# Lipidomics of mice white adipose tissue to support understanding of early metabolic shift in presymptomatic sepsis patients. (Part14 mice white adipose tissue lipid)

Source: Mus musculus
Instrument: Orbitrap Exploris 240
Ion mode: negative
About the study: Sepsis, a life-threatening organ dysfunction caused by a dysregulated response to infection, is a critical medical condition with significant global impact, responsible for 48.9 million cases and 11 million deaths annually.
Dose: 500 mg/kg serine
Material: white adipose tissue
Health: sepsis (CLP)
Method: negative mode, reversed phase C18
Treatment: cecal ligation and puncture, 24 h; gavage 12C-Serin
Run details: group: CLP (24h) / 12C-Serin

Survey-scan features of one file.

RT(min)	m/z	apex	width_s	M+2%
6.73	976.132	1.4e5	15	72
6.73	547.322	1.3e5	5	-
6.73	297.047	1.2e5	11	-
6.75	1070.113	1.1e5	7	94
6.79	939.161	8.2e5	7	73
6.79	225.897	2.9e5	83	-
6.80	817.157	6.6e5	6	62
6.80	727.107	3.5e5	6	55
6.81	815.553	3.7e5	7	14
6.81	737.537	1.2e5	7	-
6.82	933.126	3.9e5	7	54
6.82	962.078	3.9e5	6	69
6.82	966.104	3.3e5	17	93
6.82	931.132	2.5e5	11	-
6.82	929.132	2.3e5	13	-
6.82	877.523	1.8e5	8	17
6.82	944.019	1.7e5	6	58
6.82	942.022	1.5e5	5	-
6.83	952.051	5.3e5	5	99
6.84	959.071	2.1e5	25	62
6.84	945.510	1.3e5	9	-
6.86	947.178	2.7e5	15	-
6.87	1008.149	5.7e5	13	-
6.88	738.507	7.9e5	7	12
6.89	850.559	8.7e5	9	27
6.89	956.071	2.4e5	15	-
6.89	930.132	2.0e5	11	-
6.90	1007.148	6.9e5	13	-
6.90	1009.141	5.7e5	14	57
6.90	1038.078	3.4e5	11	71
6.90	956.150	2.2e5	10	70
6.90	949.177	1.8e5	21	-
6.91	1028.049	7.1e5	11	110
6.91	1026.068	1.3e5	17	-
6.93	1018.021	3.3e5	9	-
6.94	1020.019	4.1e5	11	60
6.94	209.834	2.1e5	32	-
6.94	770.512	1.3e5	7	-
6.95	303.939	1.8e5	47	-
6.99	750.529	1.6e5	9	-
6.99	305.936	1.1e5	51	-
7.04	1104.066	1.5e5	13	54
7.04	1102.068	1.3e5	11	-
7.09	850.624	1.3e5	9	17
7.10	876.575	1.2e5	13	-
7.17	834.529	1.3e5	9	-
7.17	773.581	1.2e5	9	-
7.20	956.097	1.7e5	5	-
7.21	912.136	1.4e5	8	82
7.22	920.173	2.2e5	8	-
7.22	922.170	2.0e5	9	33
7.22	948.070	1.8e5	8	52
7.22	933.133	1.5e5	8	-
7.22	930.199	1.4e5	5	75
7.22	946.072	1.4e5	8	-
7.23	776.544	1.0e6	9	-
7.23	916.146	8.5e5	7	53
7.23	859.198	2.8e5	7	78
7.23	894.094	2.5e5	9	-
7.23	921.174	2.1e5	7	-
7.23	203.087	2.0e5	9	-
7.23	919.095	2.0e5	9	100
7.23	909.065	1.6e5	7	107
7.23	378.918	1.6e5	29	-
7.23	958.096	1.6e5	4	-
7.23	957.097	1.5e5	5	-
7.23	884.061	1.4e5	10	-
7.23	964.074	1.4e5	7	-
7.23	901.244	1.3e5	7	58
7.23	815.233	1.2e5	6	48
7.24	817.158	1.5e5	8	60
7.25	904.128	1.5e5	9	-
7.27	778.550	1.5e5	7	-
7.28	952.051	1.5e5	9	86
7.28	844.531	1.1e5	8	-
7.33	960.069	1.2e5	13	-
7.35	257.819	1.7e5	59	-
7.35	956.074	1.6e5	8	-
7.36	207.837	5.6e5	57	-
7.38	217.866	3.2e5	23	-
7.38	261.892	2.7e5	19	-
7.38	219.892	1.9e5	48	-
7.38	221.889	1.6e5	20	-
7.38	969.102	1.5e5	13	-
7.39	830.495	1.8e5	7	-
7.39	223.840	1.1e5	81	-
7.40	502.138	2.4e5	15	-
7.40	1024.504	1.3e5	9	26
7.41	894.547	4.4e5	9	15
7.41	956.517	2.2e5	9	20
7.41	492.109	1.4e5	16	-
7.42	229.874	2.2e5	58	-
7.42	816.531	1.4e5	9	52
7.42	512.166	1.4e5	13	39
7.43	219.845	7.9e5	81	-
7.43	221.842	5.5e5	58	-
7.43	215.868	4.7e5	47	-
7.43	229.921	2.9e5	58	-
7.43	263.889	1.9e5	17	-
7.43	494.106	1.3e5	16	-
